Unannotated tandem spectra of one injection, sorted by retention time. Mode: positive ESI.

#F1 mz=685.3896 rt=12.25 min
158.966 37
159.962 40
214.158 52
215.027 37
226.951 100
263.122 46
273.146 34
320.855 36
362.919 68
385.281 41
420.813 38
430.907 36
447.912 72
455.008 33
494.575 60
540.269 39
547.105 45
608.441 38
614.327 37
619.453 39
642.352 44
665.440 50
668.602 38
671.471 40
681.612 38
682.501 34
682.587 46
683.437 41

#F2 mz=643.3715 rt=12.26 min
158.961 6
231.220 5
234.192 5
282.280 5
334.177 5
337.244 5
351.163 6
362.919 5
371.167 5
436.329 5
439.160 9
440.128 5
442.884 5
463.302 17
464.304 5
498.393 6
499.393 6
507.148 7
508.229 6
531.089 5
542.446 5
575.427 100
576.434 18
577.434 16
640.443 15
640.947 6
641.451 11
641.526 6

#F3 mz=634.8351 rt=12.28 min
46.033 6
77.978 6
90.982 7
129.915 6
131.159 6
158.966 46
226.953 100
227.955 6
235.138 7
243.180 6
292.792 9
294.942 12
338.338 7
352.153 6
362.691 6
362.928 68
363.930 9
365.943 8
430.920 50
431.919 28
498.901 12
502.985 6
566.893 7
589.746 7
603.924 7
620.650 6
627.883 7
631.429 11

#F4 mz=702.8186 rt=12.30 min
90.976 9
137.995 11
158.966 57
159.970 19
169.880 12
226.952 90
294.940 22
316.022 9
362.930 54
373.232 9
391.845 9
430.914 100
431.008 10
431.909 15
434.175 9
496.938 10
498.906 39
499.901 9
563.025 9
566.895 23
567.899 11
568.887 9
634.886 14
667.446 10
669.480 9
669.966 14
698.982 9
699.487 14

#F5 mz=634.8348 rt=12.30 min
61.005 8
158.966 35
226.952 100
228.966 7
244.174 7
290.156 8
292.908 7
310.318 6
311.330 8
321.219 6
362.926 65
362.988 7
363.929 6
364.939 9
375.196 7
430.914 67
434.963 6
465.542 6
498.906 22
499.886 6
531.384 7
566.878 6
592.612 7
597.491 7
599.370 8
601.379 6
632.562 7
633.031 7

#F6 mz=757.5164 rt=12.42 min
49.031 35
123.097 42
158.969 43
201.131 45
226.946 33
313.278 39
431.256 59
432.231 38
466.529 36
468.913 38
488.895 38
501.387 34
502.877 36
510.781 33
515.375 71
522.588 38
534.327 34
645.444 100
646.447 64
696.517 37
703.040 34
713.386 35
727.508 33
753.661 33
754.798 37
755.476 36
755.528 53
755.596 37

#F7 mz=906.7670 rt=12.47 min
107.085 7
136.859 7
158.965 9
200.962 7
226.955 100
227.957 9
247.144 7
294.939 22
362.925 24
392.697 7
404.979 9
408.237 7
430.919 32
453.479 7
465.359 7
498.900 16
565.250 7
566.890 25
634.892 29
640.449 7
702.865 22
703.875 9
770.848 27
836.582 6
839.849 7
902.535 7
903.701 12
904.595 18

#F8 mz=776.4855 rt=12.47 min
184.775 47
219.074 49
221.079 52
226.955 82
239.092 61
265.067 49
269.162 51
271.341 48
309.144 48
367.087 60
378.930 55
402.903 56
420.893 73
430.907 86
450.056 53
462.379 54
473.915 49
474.088 60
494.595 51
522.590 100
535.282 75
646.730 48
661.537 53
664.415 80
698.991 49
735.588 66
773.611 84
774.599 85

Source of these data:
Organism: Cyanobacteria
MS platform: maXis
Preparation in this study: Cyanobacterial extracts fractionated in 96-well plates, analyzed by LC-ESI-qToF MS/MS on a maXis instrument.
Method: LC-ESI-qToF MS/MS, maXis
Study: Cyanobacteria
